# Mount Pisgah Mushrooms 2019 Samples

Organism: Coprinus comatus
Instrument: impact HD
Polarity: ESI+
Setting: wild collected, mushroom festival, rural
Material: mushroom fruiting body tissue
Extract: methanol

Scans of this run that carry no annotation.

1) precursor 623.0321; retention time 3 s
289.9301:45
331.9431:99
333.9425:37
351.9511:54
393.9629:155
395.9623:37
413.9688:106
415.9672:87
455.9821:173
457.9798:47
475.9889:156
477.9834:319
540.0036:811
541.0086:86
558.0151:281
623.0313:999

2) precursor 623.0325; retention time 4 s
289.9294:55
331.9458:66
333.9398:43
351.9505:60
393.9632:154
413.9694:106
415.9668:89
455.9823:164
475.9870:190
477.9849:286
478.9805:48
540.0029:875
541.0095:80
558.0140:306
623.0316:999

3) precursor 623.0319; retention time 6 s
289.9314:44
331.9428:102
351.9502:50
373.9552:42
393.9631:179
413.9691:100
415.9666:106
455.9830:161
457.9800:44
475.9906:172
477.9844:298
540.0035:948
541.0080:87
558.0149:267
559.0176:43
623.0322:999

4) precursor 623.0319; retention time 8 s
289.9311:52
331.9437:99
351.9500:63
393.9648:179
413.9682:118
415.9637:108
455.9838:175
457.9769:50
475.9886:177
477.9858:369
540.0048:865
541.0068:113
558.0151:270
623.0329:999

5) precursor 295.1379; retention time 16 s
70.0334:179
86.0663:280
96.9997:97
104.0793:999
116.0441:569
128.0448:184
144.0404:129
154.0627:149
193.0790:154
196.0786:160
198.0949:202
214.0911:166
232.1039:100
236.9778:257
242.0855:432
259.1146:344
260.0982:310
277.1281:122

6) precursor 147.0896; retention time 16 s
72.0497:100
82.0342:76
84.0141:999
84.0504:870
85.0241:67
87.0143:44
100.9890:51
130.0253:61

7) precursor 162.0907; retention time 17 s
60.0488:20
77.0077:20
84.0141:36
84.0517:52
84.9983:641
86.0012:22
98.0351:30
102.0634:873
103.0114:731
103.0668:95
162.0903:999

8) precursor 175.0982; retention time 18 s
70.0330:999
71.0193:39
71.0364:51
72.0475:21
98.0325:23
112.0592:31
114.0272:37
116.0434:145
130.0728:229
158.0689:56
175.0965:46

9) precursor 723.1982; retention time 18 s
381.0710:999
382.0746:168
383.0716:115

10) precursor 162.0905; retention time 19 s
58.0321:40
60.0487:52
70.0328:33
72.9972:24
84.0141:50
84.9980:597
98.0312:117
102.0635:999
103.0110:843
103.0659:55
104.0153:48
114.0645:25
162.0906:865

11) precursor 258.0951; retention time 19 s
84.0507:30
86.0665:213
98.9561:145
104.0791:671
105.0822:26
111.0168:54
123.0297:24
124.0139:168
124.9746:999
128.0454:24
166.0413:125
166.0644:110
176.0493:26
184.0533:553
185.0562:39
194.0628:65
194.0986:26
258.0946:65

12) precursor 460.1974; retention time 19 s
70.0326:21
72.0490:388
73.0525:20
74.0281:23
102.0268:44
116.0440:287
118.0599:999
119.0626:60
120.0395:153
184.0700:42

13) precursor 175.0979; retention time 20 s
60.0218:31
68.0168:34
69.0201:29
70.0326:999
71.0189:30
71.0365:50
72.0486:74
84.0495:54
96.0147:34
98.0332:41
110.0329:51
114.0288:176
116.0431:155
128.0457:70
128.0825:59
130.0732:210
158.0651:47
175.0973:50

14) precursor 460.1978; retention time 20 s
72.0490:396
73.0517:23
102.0271:25
116.0442:138
118.0601:999
119.0628:56
120.0393:79
184.0703:26

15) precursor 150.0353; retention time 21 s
60.9782:711
71.9702:90
73.9920:468
74.0290:102
74.9947:58
84.0144:999
84.9819:55
84.9991:129
85.0173:150
86.9965:383
90.9935:58
102.0269:348
104.0248:330
104.9738:126
105.0303:77
110.0071:99
133.0067:536
135.9914:114

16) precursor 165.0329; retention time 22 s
65.0053:33
67.0234:24
77.0075:391
91.0250:461
94.0113:31
95.0203:999
96.0240:67
103.0272:68
105.0168:234
106.0202:36
109.0358:21
119.0232:295
120.0281:28
123.0187:323

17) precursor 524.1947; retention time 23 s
119.0233:69
123.0184:134
136.0511:739
137.0549:73
147.0206:103
152.0341:47
165.0332:999
166.0365:110
182.0611:796
183.0647:106
268.0905:98
276.1305:116
277.1342:20
294.1439:25

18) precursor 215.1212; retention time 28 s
70.0332:402
71.0379:38
72.0489:435
84.0504:62
84.9983:54
94.0370:60
95.0322:42
116.0440:999
117.0463:42
121.0498:217
122.0343:37
136.0632:52
138.0784:462
139.0808:53
154.0734:41
168.0903:71
182.0723:369
183.0738:72

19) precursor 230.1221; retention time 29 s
84.0141:110
84.0508:40
84.9984:999
86.0018:26
111.0175:62
127.0058:24
129.0522:30
130.0254:32
142.9929:43
144.0780:86
171.0446:80
182.0975:174
230.1223:75

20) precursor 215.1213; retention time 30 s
70.0328:393
72.0488:487
84.0510:39
94.0365:31
95.0317:45
97.0561:21
116.0442:999
117.0477:52
121.0503:192
136.0616:52
138.0785:379
139.0800:36
154.0775:34
155.0470:29
163.0725:21
168.0919:46
182.0717:344
183.0748:44

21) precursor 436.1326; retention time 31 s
111.0173:111
129.0303:201
130.0255:99
142.9925:322
161.0047:999
162.0022:163
168.0265:193
186.0384:679
187.0253:110
197.0077:162
204.0504:661
215.0198:223
271.0619:79
272.0450:323
289.0724:94
290.0565:271
307.0834:247
361.0970:286

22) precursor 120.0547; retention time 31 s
65.0063:38
77.0073:556
78.0109:51
91.0251:458
92.0287:52
93.0402:35
95.0202:241
102.0186:76
103.0262:999
104.0296:137
105.0170:339
106.0195:34
118.0386:91
120.0548:182

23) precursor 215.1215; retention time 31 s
70.0325:479
71.0375:28
72.0491:384
84.0508:68
86.0665:33
94.0358:26
95.0317:52
116.0446:999
117.0483:35
121.0488:81
134.0344:31
135.0435:45
138.0785:186
139.0817:30
145.0519:32
170.0151:31
182.0724:182
183.0718:26

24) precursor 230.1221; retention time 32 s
72.0493:48
84.0144:127
84.0518:62
84.9981:999
104.0791:39
111.0167:130
120.0555:90
121.0580:46
122.0610:48
127.0085:121
130.0249:56
142.9893:40
144.0784:128
150.0648:38
168.0802:80
171.0433:77
182.0974:205
230.1215:65

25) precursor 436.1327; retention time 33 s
111.0176:112
129.0310:224
130.0257:114
142.9921:316
161.0049:999
162.0023:186
168.0268:203
186.0386:756
187.0262:118
197.0079:173
204.0505:774
215.0194:234
271.0607:103
272.0451:404
289.0721:122
290.0562:301
307.0840:255
361.0971:353

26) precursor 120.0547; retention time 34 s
65.0058:26
77.0073:467
78.0109:50
91.0249:453
92.0284:48
93.0389:32
95.0203:235
102.0186:74
103.0262:999
104.0300:123
105.0168:336
106.0203:35
118.0391:89
120.0543:149

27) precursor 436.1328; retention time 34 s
111.0174:99
129.0305:190
130.0251:116
142.9924:295
161.0047:999
162.0023:154
168.0266:201
186.0387:710
187.0271:93
197.0081:183
204.0506:710
215.0197:225
271.0615:94
272.0454:385
289.0721:97
290.0569:260
307.0836:300
361.0978:316

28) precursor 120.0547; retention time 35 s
65.0059:52
77.0073:505
78.0105:28
91.0248:545
92.0295:47
93.0398:49
95.0205:213
96.0231:37
102.0185:106
103.0263:999
104.0290:156
105.0171:367
106.0211:32
118.0389:91
120.0555:180

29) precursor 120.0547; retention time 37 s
65.0056:42
77.0069:513
78.0107:29
91.0251:399
92.0296:59
93.0406:25
94.0356:36
95.0204:256
102.0187:53
103.0261:999
104.0286:117
105.0173:375
106.0206:66
118.0390:57
120.0547:188

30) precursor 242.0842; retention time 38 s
84.0138:231
84.0502:167
110.0331:105
111.0172:714
113.0817:130
114.0277:110
120.0546:223
127.9778:134
134.0718:253
148.0519:253
166.0646:999
176.0486:173
178.0651:105
180.0816:592
181.0834:186
194.0616:878
195.0641:103
242.0844:634
